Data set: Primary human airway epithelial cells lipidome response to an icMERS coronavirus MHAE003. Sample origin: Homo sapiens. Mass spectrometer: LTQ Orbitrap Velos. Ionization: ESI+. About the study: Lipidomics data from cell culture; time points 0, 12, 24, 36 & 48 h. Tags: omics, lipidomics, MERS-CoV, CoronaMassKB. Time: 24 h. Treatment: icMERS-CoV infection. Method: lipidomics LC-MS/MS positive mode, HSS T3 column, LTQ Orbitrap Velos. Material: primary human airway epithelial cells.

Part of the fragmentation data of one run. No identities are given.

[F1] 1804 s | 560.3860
(239.2521,60)
(421.7063,66)
(448.5135,178)
(473.4377,999)
(474.4412,92)
(475.4671,101)
(497.5441,217)
(499.5916,75)
(500.5360,106)
(501.5475,129)
(502.5340,164)
(503.5256,144)
(504.4990,198)
(514.6136,66)
(515.5753,221)
(516.6612,164)
(523.7667,62)
(524.8273,112)
(525.5919,102)
(541.7572,741)
(542.6127,884)
(543.5106,657)

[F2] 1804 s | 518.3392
(361.1567,141)
(417.2189,999)
(473.2818,614)

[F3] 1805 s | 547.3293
(292.3139,93)
(474.5755,167)
(485.7740,63)
(489.6926,195)
(490.5738,128)
(491.5752,217)
(501.6023,73)
(511.6694,97)
(515.6024,45)
(528.7832,276)
(529.5889,999)
(530.6250,262)

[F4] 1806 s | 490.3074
(369.3879,42)
(377.3704,92)
(378.3980,84)
(393.4462,101)
(416.4320,49)
(427.3598,247)
(434.3556,172)
(445.5154,55)
(455.3810,49)
(471.8029,202)
(472.4554,999)
(473.4141,186)

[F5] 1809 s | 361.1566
(101.0419,83)
(119.1326,148)
(137.1324,322)
(225.2370,54)
(263.1283,101)
(305.1863,999)
(307.2420,138)
(319.2242,148)
(343.3903,132)

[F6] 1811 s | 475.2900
(417.4546,176)
(418.4197,999)
(419.4225,719)

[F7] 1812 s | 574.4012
(413.4033,101)
(453.5362,88)
(473.4178,480)
(474.4642,608)
(475.4634,448)
(485.5461,76)
(489.5160,93)
(511.5765,179)
(514.6630,170)
(515.5306,401)
(516.6294,344)
(517.6108,153)
(518.8092,302)
(528.8362,172)
(529.6870,196)
(530.6774,114)
(537.7988,84)
(538.7689,88)
(539.6404,98)
(555.5973,453)
(556.6555,999)
(557.6283,172)

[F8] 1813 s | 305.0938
(137.0969,49)
(151.1350,50)
(163.2074,77)
(165.1500,47)
(251.1829,543)
(263.2199,999)
(287.3587,412)
(288.2812,42)

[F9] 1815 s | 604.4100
(95.0856,43)
(133.0859,48)
(227.2005,999)
(228.2039,316)

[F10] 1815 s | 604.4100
(132.0900,124)
(227.2426,999)
(228.2244,264)
(491.4619,148)
(492.5821,146)
(586.6274,141)
(587.5963,58)

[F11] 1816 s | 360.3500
(97.0655,51)
(115.0755,151)
(122.0596,46)
(191.1059,319)
(192.1096,217)
(251.0458,106)
(263.0464,562)
(304.0820,99)
(305.0931,999)
(307.1089,73)
(319.1103,101)
(342.2787,234)

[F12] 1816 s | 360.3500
(115.1143,199)
(263.0907,124)
(305.1917,999)
(306.0784,41)
(307.2320,157)
(319.2285,140)
(342.3810,59)

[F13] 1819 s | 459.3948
(291.2059,374)
(329.3060,43)
(332.2828,125)
(333.3313,229)
(337.3975,50)
(347.3170,41)
(361.4008,59)
(385.4328,60)
(386.4598,59)
(401.4287,130)
(403.3416,796)
(413.4178,121)
(431.5145,46)
(441.4793,999)
(442.4185,461)

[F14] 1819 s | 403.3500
(149.0597,61)
(165.0910,77)
(385.3372,999)
(403.3499,792)

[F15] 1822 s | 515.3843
(95.0852,730)
(97.1011,432)
(107.0853,381)
(109.1014,782)
(111.1156,344)
(123.0802,986)
(123.1167,569)
(135.0801,443)
(149.0593,999)
(149.0942,530)
(151.1488,482)
(163.1109,529)
(165.0451,349)
(285.6869,344)
(333.0742,404)
(403.1957,392)
(417.2112,667)
(441.2532,609)
(459.2628,991)
(473.3210,609)
(492.3017,358)
(497.3023,338)

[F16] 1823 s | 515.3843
(329.2478,87)
(387.7620,87)
(389.4166,125)
(397.2564,80)
(434.7433,100)
(441.5362,202)
(451.8163,80)
(455.4289,429)
(456.6951,152)
(458.6564,190)
(459.4882,999)
(460.1995,86)
(469.7479,216)
(470.7111,123)
(471.6574,249)
(472.8351,104)
(473.5707,440)
(480.5016,85)
(481.4702,83)
(487.7092,179)
(496.7087,331)
(498.5577,470)

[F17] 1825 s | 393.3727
(95.1282,125)
(109.1448,324)
(109.8417,42)
(123.1579,227)
(137.1301,161)
(163.2044,71)
(165.1798,180)
(235.2880,67)
(267.3032,54)
(337.3894,999)
(338.2457,49)
(374.7535,142)
(376.4286,425)

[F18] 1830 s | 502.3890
(292.3475,95)
(295.2326,81)
(296.3292,40)
(331.3019,220)
(373.4375,42)
(389.4248,63)
(417.3654,49)
(439.5056,85)
(442.4088,52)
(443.4418,76)
(445.4567,406)
(446.4277,365)
(457.4451,999)
(458.4686,81)
(459.4853,69)
(465.5337,89)
(466.4916,47)
(467.5564,63)
(483.5500,406)
(484.5667,643)
(485.5016,491)

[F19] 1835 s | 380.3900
(198.1862,57)
(212.2543,146)
(282.3540,593)
(296.3123,419)
(324.3812,515)
(334.4117,47)
(345.3855,49)
(362.4095,999)
(363.3511,187)

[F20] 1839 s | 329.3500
(203.1432,41)
(273.1134,46)
(283.3191,51)
(299.3135,85)
(300.3257,50)
(301.3293,999)
(311.3138,412)

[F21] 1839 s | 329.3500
(83.0837,87)
(161.1913,82)
(163.1835,200)
(175.1794,183)
(177.1878,157)
(183.1707,41)
(189.1609,254)
(203.1761,472)
(213.1961,97)
(217.2583,396)
(231.2776,50)
(240.9846,93)
(243.0982,45)
(251.1262,123)
(253.1122,410)
(255.2224,99)
(273.2522,999)
(274.0114,81)
(294.3564,51)
(302.8365,129)
(312.3453,504)

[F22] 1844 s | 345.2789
(173.1935,49)
(201.1562,999)
(201.8571,132)
(219.2006,98)
(327.3945,111)

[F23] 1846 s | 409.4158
(99.1377,999)
(123.1416,162)
(140.1151,856)
(153.1686,82)
(155.1820,728)
(165.1677,57)
(183.2047,104)
(283.3502,48)
(287.2583,54)
(321.3095,87)
(323.3559,94)
(353.3935,496)
(363.3366,153)
(364.4404,80)
(367.4515,123)
(390.4601,295)

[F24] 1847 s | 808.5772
(199.1769,660)
(227.2229,999)
(459.3614,50)
(487.4622,48)
(749.7606,145)
(790.8776,73)
(791.7545,466)

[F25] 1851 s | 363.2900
(99.0858,155)
(125.0701,43)
(137.1678,67)
(149.0496,133)
(195.2003,61)
(205.2281,51)
(207.1752,51)
(237.2696,49)
(247.1725,423)
(289.3329,44)
(303.3787,57)
(305.3819,213)
(307.2588,335)
(344.3823,44)
(345.4114,999)
(346.3824,44)

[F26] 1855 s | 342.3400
(97.1013,51)
(282.3155,460)
(298.3104,62)
(300.3259,999)
(324.3257,375)
(342.3365,858)

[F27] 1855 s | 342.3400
(113.9945,41)
(124.1119,70)
(135.1444,40)
(138.8171,40)
(154.1982,56)
(183.2248,40)
(241.0961,44)
(254.2829,69)
(267.3033,55)
(268.3115,383)
(269.2321,56)
(306.3253,167)
(307.3425,43)
(325.3785,999)

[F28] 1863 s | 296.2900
(81.1158,101)
(111.1530,999)
(125.1221,610)
(151.0418,68)
(170.2226,420)
(214.2176,49)
(241.2571,64)
(253.3172,75)

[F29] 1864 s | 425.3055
(271.3298,999)
(271.9563,113)
(283.3059,160)
(303.3643,53)
(323.3516,74)
(327.3737,389)
(369.4253,238)

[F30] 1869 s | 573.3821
(307.3651,85)
(419.4281,206)
(442.5418,111)
(461.4460,999)
(475.4622,116)
(499.4087,74)
(509.6233,69)
(510.5201,100)
(512.8623,93)
(514.8832,108)
(516.5551,182)
(517.4591,437)
(527.5933,127)
(528.6606,154)
(529.6451,67)
(537.7653,136)
(538.6669,84)
(554.5918,329)
(555.5777,973)
(556.5784,350)
(558.6664,109)
(564.3423,71)

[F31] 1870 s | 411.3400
(155.1130,111)
(156.1383,69)
(225.2177,78)
(287.1729,48)
(299.3600,79)
(337.3789,90)
(338.3988,85)
(351.3741,51)
(354.3677,116)
(355.3655,999)
(356.3978,57)
(392.4598,229)
(393.4638,632)
(394.3690,63)

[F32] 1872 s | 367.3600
(99.1185,132)
(123.1359,370)
(125.1472,225)
(127.1694,155)
(151.1301,454)
(165.1705,269)
(177.2188,112)
(179.1450,216)
(199.2051,141)
(227.2819,279)
(235.2160,129)
(293.3582,150)
(298.3042,119)
(299.3068,545)
(339.3886,999)
(348.8533,330)

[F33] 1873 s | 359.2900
(116.0708,10)
(191.1065,232)
(359.2940,999)

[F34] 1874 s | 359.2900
(135.1756,211)
(149.0872,522)
(173.2218,214)
(187.2317,136)
(243.2967,188)
(270.8783,137)
(273.2502,221)
(280.7071,158)
(296.7278,379)
(297.7293,200)
(300.9272,228)
(317.3877,227)
(342.4076,999)

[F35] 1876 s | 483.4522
(213.2490,324)
(255.2864,73)
(409.4482,49)
(420.5165,55)
(425.5092,69)
(426.7882,67)
(427.4301,397)
(449.6534,253)
(464.7364,173)
(475.0718,999)

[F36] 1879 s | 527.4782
(321.3475,71)
(383.4699,57)
(401.3762,51)
(405.4357,73)
(407.4878,51)
(429.5207,52)
(437.4731,44)
(442.3964,64)
(464.7022,137)
(467.5626,183)
(468.8155,69)
(471.4536,789)
(472.4583,112)
(481.5714,252)
(485.4975,46)
(491.5862,95)
(492.5037,68)
(495.4454,100)
(509.5390,999)
(510.5502,347)
(511.5011,81)
(519.2063,591)

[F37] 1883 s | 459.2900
(302.2129,46)
(346.1642,49)
(347.1406,300)
(385.1942,115)
(402.2273,400)
(403.1957,678)
(403.2344,999)
(441.2545,419)

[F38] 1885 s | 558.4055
(446.2871,48)
(457.4741,484)
(458.4861,418)
(459.5206,380)
(482.7581,50)
(497.4655,727)
(498.5623,124)
(499.5378,72)
(500.6062,120)
(501.5786,227)
(502.6130,204)
(511.7908,53)
(512.8059,72)
(514.8722,63)
(515.5713,639)
(522.4495,48)
(523.4915,118)
(526.6013,54)
(539.6893,239)
(540.6218,999)
(541.5569,533)
(549.3458,81)

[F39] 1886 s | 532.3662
(251.2732,115)
(420.4567,149)
(445.4951,74)
(446.5020,60)
(456.6743,67)
(457.4434,683)
(458.4822,177)
(469.5527,135)
(471.5484,307)
(472.4704,103)
(473.7245,174)
(475.5586,223)
(476.5096,194)
(485.7324,76)
(487.4592,620)
(488.5520,68)
(489.5220,228)
(497.5455,103)
(500.6997,50)
(513.6833,594)
(514.6135,999)
(515.5520,401)

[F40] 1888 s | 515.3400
(385.1932,42)
(403.2035,188)
(441.2554,376)
(459.2653,999)

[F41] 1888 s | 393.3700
(109.1384,54)
(151.1768,85)
(169.1905,135)
(233.2605,42)
(281.3051,999)
(282.1691,41)
(323.3439,63)
(335.4129,141)
(337.3571,127)
(357.4419,97)
(376.3583,153)

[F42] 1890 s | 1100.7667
(227.2332,999)
(271.2800,58)
(359.3242,109)
(531.4795,53)
(857.8173,59)
(1083.0068,54)
(1083.9769,392)

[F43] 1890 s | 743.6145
(98.0965,63)
(100.0757,104)
(138.1276,41)
(140.1069,62)
(156.1383,185)
(184.0732,377)
(322.2349,999)
(323.2378,206)
(348.2503,140)
(476.3575,255)
(477.3637,812)
(478.3667,96)
(503.3772,57)
(589.4898,287)
(590.4933,56)
(631.4860,90)
(632.4937,349)
(743.6141,40)

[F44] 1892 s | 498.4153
(395.6959,40)
(413.3821,56)
(440.6548,85)
(441.4842,71)
(442.5054,196)
(452.6582,54)
(468.5586,999)
(469.5706,71)
(470.6657,45)
(479.6703,75)
(481.5166,286)

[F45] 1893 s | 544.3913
(386.4765,82)
(427.2665,103)
(432.4506,58)
(442.3377,43)
(457.4173,999)
(470.2902,54)
(481.5454,85)
(484.0859,58)
(484.9262,68)
(486.3996,85)
(487.5197,199)
(488.4976,395)
(499.5503,108)
(507.9230,51)
(508.7091,52)
(509.5516,77)
(516.6552,44)
(517.7935,85)
(525.5845,242)
(526.7313,392)
(527.4847,222)
(535.9720,83)

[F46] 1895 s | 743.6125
(322.3947,53)
(476.5843,377)
(477.5719,93)
(544.6405,109)
(545.6415,68)
(588.7278,142)
(589.7136,67)
(630.7559,414)
(631.7363,999)

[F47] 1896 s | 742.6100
(98.0966,43)
(140.1070,27)
(184.0733,73)
(286.3103,30)
(322.2351,117)
(388.2819,32)
(390.2979,43)
(460.3639,45)
(476.3581,339)
(477.3654,35)
(501.3659,54)
(526.4106,25)
(527.4178,38)
(543.4139,29)
(544.4202,289)
(557.4275,27)
(588.4830,124)
(630.4810,613)
(656.5442,45)
(742.6063,999)

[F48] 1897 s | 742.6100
(476.5620,115)
(501.5713,48)
(544.6455,284)
(588.7032,62)
(589.7350,49)
(630.7166,999)
(631.4198,62)
(656.8221,83)

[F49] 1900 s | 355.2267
(99.0743,45)
(175.0980,163)
(176.1449,61)
(205.2516,41)
(229.2496,254)
(243.3081,102)
(267.2516,79)
(285.3032,105)
(295.1716,45)
(299.3072,288)
(337.3918,999)

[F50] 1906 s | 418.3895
(95.1032,60)
(97.0966,49)
(113.0757,286)
(131.0835,999)
(132.1452,144)
(287.3429,73)
(296.6829,43)
(317.3797,42)
(362.3576,855)
(383.4488,63)
(390.4403,43)
(399.4864,66)
(400.4843,446)
(401.4802,126)

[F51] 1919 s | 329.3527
(112.1416,150)
(123.1411,112)
(146.0101,154)
(149.0611,731)
(152.1544,111)
(174.9336,231)
(177.0197,109)
(193.1337,124)
(201.0336,166)
(203.2594,999)
(206.9357,115)
(217.1614,430)
(233.8125,176)
(243.2345,227)
(250.8170,422)
(253.1282,784)
(255.3186,335)
(259.2895,385)
(270.0213,92)
(285.3559,705)
(288.2394,94)
(300.3703,571)

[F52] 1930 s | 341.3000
(83.0967,438)
(95.1337,999)
(97.1265,908)
(109.1026,927)
(111.1423,776)
(121.1104,68)
(123.1554,767)
(137.1728,679)
(149.1561,61)
(151.1944,249)
(165.2108,163)
(173.1662,58)
(177.1860,63)
(179.1338,113)
(201.2050,116)
(215.2205,111)
(257.2777,69)
(268.2413,109)
(281.1701,177)
(282.2742,109)
(299.3503,103)
(305.3761,111)

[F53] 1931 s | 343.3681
(135.0801,220)
(149.0591,123)
(159.0812,151)
(162.1851,86)
(173.0961,166)
(177.0894,94)
(187.1117,371)
(201.1272,435)
(211.1761,71)
(219.1382,227)
(243.1741,999)
(298.3141,70)
(319.9746,80)
(326.3304,104)
(339.0942,85)

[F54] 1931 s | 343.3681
(141.1158,45)
(149.1410,174)
(176.2209,50)
(201.2368,506)
(203.2266,72)
(217.2647,273)
(218.2305,104)
(244.1270,148)
(284.3236,62)
(285.3409,63)
(296.7296,49)
(300.8504,48)
(309.3716,80)
(315.7337,53)
(316.8370,144)
(325.7235,110)
(327.3991,999)

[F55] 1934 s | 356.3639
(115.1298,95)
(135.1794,107)
(163.2086,148)
(191.1913,161)
(203.1769,524)
(232.1945,573)
(282.7327,135)
(295.6943,370)
(301.2737,613)
(337.9756,145)
(338.6810,999)
(349.0648,104)

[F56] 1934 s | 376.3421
(94.1084,287)
(100.9074,282)
(109.1014,500)
(110.9533,268)
(123.1186,298)
(124.9919,266)
(249.8672,291)
(293.1853,386)
(333.8967,325)
(358.3103,999)

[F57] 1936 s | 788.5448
(184.1182,160)
(460.4168,55)
(603.7611,999)
(674.7625,76)
(675.7692,70)
(676.8198,53)
(754.7820,145)
(770.7384,545)

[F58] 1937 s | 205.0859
(135.1546,999)
(147.9802,95)
(149.1578,982)
(163.2082,554)
(177.2088,215)
(187.1624,547)
(188.1746,150)

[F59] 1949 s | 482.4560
(155.1702,440)
(169.0576,313)
(185.1783,313)
(253.1926,396)
(335.0674,374)
(351.7482,359)
(356.4212,531)
(382.7048,401)
(384.6811,530)
(396.8064,546)
(397.7747,327)
(409.6605,348)
(421.6668,914)
(427.5074,999)
(434.6758,447)
(435.7062,989)
(436.6949,714)
(448.8248,298)
(450.3936,608)
(466.7063,489)

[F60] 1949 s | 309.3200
(81.1009,754)
(166.2118,180)
(179.2209,999)
(191.0314,155)
(193.2375,865)
(240.1895,226)
(249.2965,161)
(277.3118,259)
(281.3133,226)
